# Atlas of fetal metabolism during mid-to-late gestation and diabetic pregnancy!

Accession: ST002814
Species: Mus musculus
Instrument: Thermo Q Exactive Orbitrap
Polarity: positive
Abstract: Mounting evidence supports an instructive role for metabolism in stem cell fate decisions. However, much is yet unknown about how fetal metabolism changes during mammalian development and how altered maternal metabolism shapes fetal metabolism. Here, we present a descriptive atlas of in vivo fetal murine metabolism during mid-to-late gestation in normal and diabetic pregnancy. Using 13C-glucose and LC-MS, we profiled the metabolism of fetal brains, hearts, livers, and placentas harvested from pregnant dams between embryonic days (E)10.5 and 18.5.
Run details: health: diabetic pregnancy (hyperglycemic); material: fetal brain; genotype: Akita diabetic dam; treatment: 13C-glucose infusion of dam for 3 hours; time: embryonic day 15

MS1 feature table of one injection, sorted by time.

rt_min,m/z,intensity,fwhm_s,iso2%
11.65,563.9761,1.1e4,31,-
11.65,201.9726,1.1e4,87,-
11.65,545.9801,1.1e4,28,-
11.65,405.1986,9.4e3,90,-
11.65,205.1181,8.1e3,38,-
11.65,96.9576,7.6e3,76,-
11.71,142.9480,9.3e4,93,-
11.71,183.1102,6.4e4,21,-
11.71,144.1017,3.2e4,35,-
11.71,162.1255,2.9e4,24,-
11.71,205.0922,2.7e4,24,-
11.71,243.1573,2.3e4,28,-
11.71,164.1279,1.9e4,35,-
11.71,120.9723,1.7e4,73,-
11.71,116.1072,9.6e3,100,-
11.71,281.0867,9.0e3,17,-
11.71,330.2015,7.2e3,49,-
11.71,166.9748,6.9e3,59,-
11.71,562.9928,6.9e3,28,-
11.71,186.9117,6.9e3,69,-
11.71,183.9745,6.4e3,56,-
11.71,78.9562,5.4e3,49,-
11.71,380.8937,5.3e3,56,-
11.71,139.1116,5.2e3,49,-
11.77,164.9298,4.2e4,83,-
11.77,161.1819,3.7e4,24,-
11.77,220.9248,3.0e4,90,-
11.77,168.9458,2.2e4,73,-
11.77,256.0585,2.0e4,90,-
11.77,188.1391,2.0e4,24,-
11.77,158.9219,1.4e4,100,-
11.77,254.1607,1.1e4,35,-
11.77,354.0350,1.1e4,80,-
11.77,161.1191,9.6e3,28,-
11.77,242.9065,9.4e3,80,-
11.77,291.0680,9.0e3,83,-
11.77,290.0339,7.6e3,63,-
11.77,219.9828,7.2e3,73,-
11.77,184.9199,6.7e3,48,-
11.77,113.0711,5.4e3,28,-
11.77,226.9360,4.7e3,24,-
11.77,196.1177,4.6e3,31,-
11.83,128.9535,6.2e4,86,-
11.83,212.1306,5.1e4,21,-
11.83,144.9273,3.0e4,76,-
11.83,161.1212,2.7e4,31,-
11.83,186.9439,1.7e4,66,-
11.83,297.9601,1.2e4,100,-
11.83,160.1079,1.1e4,42,-
11.83,391.9599,1.0e4,80,-
11.83,207.1336,8.0e3,42,-
11.83,184.8888,7.0e3,20,-
11.83,136.9497,6.8e3,62,-
11.83,232.1177,5.4e3,35,-
11.89,198.0008,1.1e4,83,-
11.89,319.1602,1.0e4,31,-
11.89,274.9934,7.9e3,63,-
11.89,222.9205,7.5e3,66,-
11.89,244.9324,6.4e3,31,-
11.89,211.1691,5.9e3,70,-
11.89,352.0543,4.8e3,17,-
11.89,227.1385,4.0e3,17,-
11.94,261.1204,3.8e4,100,-
11.94,161.1489,1.6e4,35,-
11.94,203.9555,1.5e4,83,-
11.94,396.9153,1.2e4,73,-
11.94,400.8868,1.2e4,66,-
11.94,223.9540,1.1e4,76,-
11.94,203.0525,1.1e4,62,-
11.94,253.1795,6.6e3,76,-
11.94,171.1717,6.0e3,42,-
11.94,370.9810,6.0e3,49,-
12.00,325.1597,7.1e4,24,-
12.00,162.9288,1.8e4,83,-
12.00,347.1415,1.7e4,24,-
12.00,202.9214,1.6e4,66,-
12.00,322.9093,1.1e4,76,-
12.00,274.0565,9.6e3,70,-
12.00,346.9810,9.0e3,63,-
12.00,273.9594,8.9e3,59,-
12.00,313.9825,8.0e3,73,-
12.00,318.9380,6.8e3,52,-
12.00,418.8921,6.3e3,17,-
12.00,280.9832,6.2e3,41,-
12.00,250.9938,6.1e3,38,-
12.00,402.8751,5.8e3,56,-
12.00,253.1470,5.6e3,42,-
12.06,193.0946,6.1e4,66,-
12.06,209.0687,3.1e4,63,-
12.06,203.1501,2.5e4,31,-
12.06,122.0064,2.2e4,76,-
12.06,162.9068,1.1e4,31,-
12.06,202.0683,8.9e3,42,-
12.06,201.1233,5.3e3,21,-
12.11,163.0326,1.1e4,69,-
12.11,275.0905,1.0e4,76,-
12.11,351.9366,8.4e3,77,-
12.17,202.1437,5.5e3,59,-
12.24,257.1525,5.9e4,21,-
12.24,84.0810,3.0e4,17,-
12.24,157.0283,8.8e3,103,-
12.24,242.1574,7.6e3,35,-
12.24,167.1066,7.2e3,103,-
12.24,306.1806,5.0e3,14,-
12.29,185.0685,6.7e4,14,-
12.29,231.0688,4.1e4,14,-
12.29,267.1124,3.7e4,17,-
12.29,209.0745,3.6e4,17,-
12.29,315.1873,2.8e4,13,-
12.29,267.0710,2.6e4,14,-
12.29,289.0528,2.5e4,14,-
12.29,207.0506,1.5e4,46,-
12.29,161.0919,8.6e3,38,-
12.35,147.1074,1.7e5,33,-
12.35,315.1996,7.0e4,13,-
12.35,337.1816,4.3e4,13,-
12.35,147.1243,3.9e4,33,-
12.35,317.2177,3.3e4,16,-
12.35,251.1345,2.8e4,46,-
12.35,210.1082,2.6e4,20,-
12.35,340.1890,2.6e4,30,-
12.35,226.0857,2.4e4,43,-
12.35,413.1632,2.2e4,20,-
12.35,331.1642,2.0e4,13,-
12.35,423.1820,1.7e4,50,-
12.35,225.0897,1.7e4,33,-
12.35,207.0916,1.6e4,39,-
12.35,285.0685,1.3e4,36,-
12.35,212.0690,1.2e4,84,-
12.35,124.0412,9.7e3,389,-
12.40,490.1640,1.8e5,26,-
12.40,512.1462,5.1e4,33,-
12.40,260.1713,4.2e4,23,-
12.40,212.0528,3.6e4,40,-
12.40,658.2505,2.7e4,23,-
12.40,710.2191,1.8e4,20,-
12.40,290.2682,1.8e4,361,-
12.40,74.0237,1.7e4,36,-
12.40,277.1986,1.2e4,125,-
12.40,154.0861,9.7e3,37,-
12.40,118.0891,9.3e3,50,-
12.40,187.1075,7.9e3,27,-
12.45,147.1187,1.8e5,26,-
12.45,191.1023,1.8e5,23,-
12.45,147.1175,1.5e5,20,-
12.45,212.0841,1.3e5,46,-
12.45,212.1293,1.0e5,33,-
12.45,129.1022,9.4e4,23,-
12.45,147.1046,7.6e4,26,-
12.45,213.0939,7.5e4,39,-
12.45,212.0102,7.4e4,36,-
12.45,147.1204,6.7e4,26,-
12.45,322.1405,6.1e4,23,-
12.45,147.1222,4.9e4,23,-
12.45,147.1028,4.3e4,30,-
12.45,147.0847,3.3e4,9,-
12.45,204.1341,3.1e4,23,-
12.45,506.1280,2.8e4,30,-
12.45,212.1113,2.5e4,36,-
12.45,385.2435,2.5e4,26,-
12.45,833.2117,2.3e4,20,-
12.45,710.0761,1.7e4,34,-
12.45,112.0758,1.7e4,33,-
12.45,709.9334,1.7e4,47,-
12.45,636.2551,1.2e4,26,-
12.45,166.0494,1.2e4,56,-
12.45,709.7911,1.1e4,27,-
12.45,206.1021,1.0e4,66,-
12.45,218.1382,9.5e3,502,-
12.45,274.2733,9.0e3,159,-
12.45,621.1929,8.5e3,24,-
12.51,147.0941,1.9e5,20,-
12.51,212.1771,1.3e5,27,-
12.51,276.0708,1.3e5,20,-
12.51,492.1818,1.0e5,17,-
12.51,212.0630,1.0e5,16,-
12.51,286.0552,9.9e4,20,-
12.51,194.0444,9.7e4,20,-
12.51,147.0881,7.7e4,26,-
12.51,353.1182,7.4e4,20,-
12.51,258.0603,6.9e4,20,-
12.51,212.0552,6.5e4,23,-
12.51,681.1001,6.0e4,20,-
12.51,986.1946,5.9e4,17,-
12.51,147.1356,5.9e4,20,-
12.51,679.2686,5.6e4,20,-
12.51,533.1633,5.0e4,23,-
12.51,212.0809,4.9e4,26,-
12.51,73.9025,4.0e4,17,-
12.51,147.0998,3.9e4,26,-
12.51,811.2288,3.8e4,20,-
12.51,130.0496,3.8e4,30,-
12.51,212.1353,3.6e4,60,-
12.51,216.6314,3.2e4,17,-
12.51,546.1581,3.2e4,13,-
12.51,935.3551,3.0e4,13,-
12.51,643.1447,2.8e4,13,-
12.51,80.5183,2.6e4,20,-
12.51,876.2134,2.5e4,17,-
12.51,176.0339,1.9e4,13,-
12.51,240.0497,1.9e4,26,-
12.51,87.0072,1.5e4,17,-
12.51,130.1253,1.4e4,20,-
12.51,186.1235,1.4e4,80,-
12.51,439.2099,1.2e4,20,-
12.51,400.0532,1.2e4,17,-
12.51,432.2554,1.2e4,17,-
12.51,743.1035,1.1e4,17,-
12.51,118.1204,9.0e3,77,-
12.51,200.1642,8.8e3,292,-
12.51,217.0816,8.2e3,471,-
12.51,226.1795,7.6e3,95,-
12.56,257.1796,2.2e5,26,-
12.56,147.1587,1.8e5,23,-
12.56,367.1339,1.4e5,20,-
12.56,212.1739,8.5e4,17,-
12.56,254.1695,6.4e4,26,-
12.56,687.1092,6.0e4,26,-
12.56,571.1191,4.2e4,23,-
12.56,492.1391,3.7e4,26,-
12.56,160.0754,2.8e4,43,-
12.56,256.1756,2.5e4,29,-
12.56,262.0499,2.4e4,30,-
12.56,344.0362,1.7e4,20,-
12.56,233.1492,1.7e4,26,-
12.56,118.0521,1.3e4,76,-
12.56,246.1399,1.1e4,17,-
12.56,827.1970,1.0e4,13,-
12.56,201.1121,9.2e3,402,-
12.56,462.1451,8.8e3,201,-
12.56,215.1385,7.6e3,23,-
12.62,147.0640,2.0e5,17,-
12.62,212.0139,1.5e5,17,-
12.62,174.1235,5.6e4,23,-
12.62,229.1541,4.3e4,30,-
12.62,177.1020,3.6e4,36,-
12.62,382.1998,2.9e4,30,-
12.62,212.0775,2.9e4,43,-
12.62,382.0139,2.1e4,33,-
12.62,407.0537,2.0e4,29,-
12.62,284.1962,1.8e4,233,-
12.62,703.0800,1.7e4,20,-
12.62,322.1127,1.3e4,17,-
12.62,166.0861,9.5e3,165,-
12.62,195.0648,9.3e3,264,-
12.62,264.1585,8.6e3,186,-
12.68,315.1576,1.1e5,43,-
12.68,250.0504,8.8e4,136,-
12.68,147.1298,8.5e4,26,-
12.68,123.5943,5.0e4,17,-
12.68,385.0719,3.6e4,29,-
12.68,401.0493,3.4e4,36,-
12.68,212.1146,2.8e4,44,-
12.68,247.1777,2.2e4,23,-
12.68,423.0309,1.5e4,20,-
12.68,464.0173,1.1e4,13,-
12.68,459.0483,1.1e4,20,-
12.68,442.0219,1.0e4,26,-
12.68,392.2864,8.8e3,67,-
12.68,188.0917,7.9e3,102,-
12.68,421.3210,7.6e3,50,-
12.68,216.1228,7.5e3,146,-
12.73,366.0398,1.1e5,36,-
12.73,388.0216,2.9e4,23,-
12.73,363.0457,2.1e4,26,-
12.73,246.2835,1.4e4,23,-
12.73,534.1270,1.3e4,30,-
12.73,359.1630,1.2e4,13,-
12.73,300.1942,1.2e4,53,-
12.73,464.0032,1.1e4,30,-
12.73,299.3048,8.0e3,50,-
12.78,212.1054,8.5e4,121,-
12.78,175.0552,4.1e4,13,-
12.78,212.1082,3.6e4,13,-
12.78,337.1814,1.2e4,13,-
12.78,189.1133,1.1e4,67,-
12.78,180.1016,8.5e3,81,-
12.84,257.1525,6.1e4,36,-
12.84,70.0650,3.3e4,13,-
12.84,231.0689,2.8e4,20,-
12.84,175.0997,2.5e4,23,-
12.84,266.0781,1.8e4,26,-
12.84,289.0529,1.4e4,20,-
12.84,428.0356,9.6e3,88,-
12.84,175.0767,9.0e3,37,-
12.84,89.0714,8.6e3,347,-
12.84,145.0969,8.0e3,324,-
12.84,311.0347,7.7e3,16,-
12.84,253.1794,6.3e3,358,-
12.89,175.0584,1.9e5,13,-
12.89,175.1257,1.2e5,33,-
12.89,175.1385,2.8e4,23,-
12.89,262.1431,1.0e4,277,-
12.89,709.7898,9.7e3,40,-
12.89,128.1070,8.2e3,77,-
12.89,99.0556,7.3e3,314,-
12.89,131.1066,7.1e3,345,-
12.95,175.1107,1.7e5,27,-
12.95,386.2058,1.6e5,26,-
12.95,158.0922,1.4e5,30,-
12.95,146.1650,8.1e4,586,-
12.95,175.1496,6.7e4,27,-
12.95,175.1061,3.8e4,27,-
12.95,212.0809,2.7e4,124,-
12.95,130.0974,2.6e4,30,-
12.95,166.0642,1.8e4,413,-
12.95,353.2061,7.7e3,46,-
12.95,113.0711,7.5e3,259,-
12.95,295.1183,5.4e3,23,-
13.00,219.0824,1.1e5,23,-
13.00,212.1262,6.9e4,40,-
13.00,219.1082,4.6e4,23,-
13.00,238.1143,3.0e4,26,-
13.00,213.0744,2.7e4,20,-
13.00,349.2296,2.5e4,13,-
13.00,254.0918,2.2e4,23,-
13.00,237.0807,2.1e4,26,-
13.00,295.0769,2.1e4,23,-
13.00,371.2114,1.8e4,16,-
13.00,253.0958,1.8e4,33,-
13.00,391.0515,1.5e4,23,-
13.00,259.0748,1.5e4,27,-
13.00,317.0589,1.4e4,20,-
13.00,179.0902,1.3e4,30,-
13.00,235.0562,1.2e4,20,-
13.00,157.1083,1.0e4,26,-
13.00,186.1120,9.7e3,88,-
13.00,240.1703,9.3e3,60,-
13.00,408.1874,9.1e3,16,-
13.00,229.1990,8.5e3,218,-
13.00,185.1168,7.4e3,317,-
13.00,172.1694,7.3e3,92,-
13.00,118.0999,7.0e3,33,-
13.00,250.1797,6.5e3,208,-
13.00,173.1361,6.3e3,13,-
13.00,206.1389,6.1e3,33,-
13.06,175.1805,2.2e5,26,-
13.06,175.0930,1.9e5,30,-
13.06,123.0403,7.6e4,479,-
13.06,212.0604,7.1e4,46,-
13.06,87.0788,9.9e3,23,-
13.06,202.1069,9.7e3,77,-
13.06,171.0883,8.1e3,27,-
13.06,342.1691,7.5e3,345,-
13.06,200.1278,7.4e3,334,-
13.06,182.1172,6.4e3,27,-
13.06,153.0906,6.2e3,23,-
13.06,81.0453,5.5e3,33,-
13.06,314.1786,5.0e3,27,-
13.11,255.0970,7.5e4,36,-
13.11,175.1462,7.5e4,40,-
13.11,175.1292,5.1e4,33,-
13.11,175.1022,3.7e4,26,-
13.11,173.1283,1.1e4,498,-
13.11,164.0082,8.7e3,92,-
13.11,192.1672,7.5e3,71,-
13.11,112.0507,6.6e3,294,-
13.11,231.1431,5.1e3,27,-
13.17,322.9093,1.3e4,106,-
13.17,274.0563,1.2e4,277,-
13.17,178.9859,7.1e3,214,-
13.17,202.1437,6.7e3,328,-
13.22,164.0666,1.2e5,430,-
13.22,291.0678,1.3e4,269,-
13.22,163.0326,1.3e4,311,-
13.22,207.1241,1.0e4,95,-
13.22,336.9144,8.8e3,24,-
13.22,244.9323,8.2e3,100,-
13.22,158.9217,8.2e3,152,-
13.22,226.1072,7.0e3,301,-
13.22,167.1064,6.9e3,307,-
13.22,279.0927,6.0e3,54,-
13.22,196.1176,5.8e3,36,-
13.28,175.1783,6.6e4,17,-
13.28,142.9479,6.2e4,225,-
13.28,212.1739,3.7e4,20,-
13.28,125.0379,1.1e4,466,-
13.28,180.9039,9.4e3,78,-
13.28,201.9726,9.2e3,149,-
13.28,147.1683,7.5e3,325,-
13.28,270.1803,7.4e3,229,-
13.28,215.0759,7.3e3,288,-
13.28,286.2006,5.6e3,118,-
13.34,137.9836,3.7e4,311,-
13.34,220.9246,2.1e4,183,-
13.34,212.0749,1.6e4,24,-
13.34,400.8865,1.6e4,82,-
13.34,391.9597,1.2e4,162,-
13.34,96.9576,1.2e4,304,-
13.34,290.0338,1.1e4,294,-
13.34,215.0158,1.1e4,151,-
13.34,332.0529,8.1e3,75,-
13.34,140.9588,7.0e3,304,-
13.34,183.1014,6.8e3,341,-
13.34,193.0014,6.6e3,118,-
13.34,321.9124,5.8e3,294,-
13.34,154.0860,5.7e3,225,-
13.34,140.0210,5.6e3,291,-
13.34,246.2424,5.1e3,24,-
13.39,212.0140,6.8e4,30,-
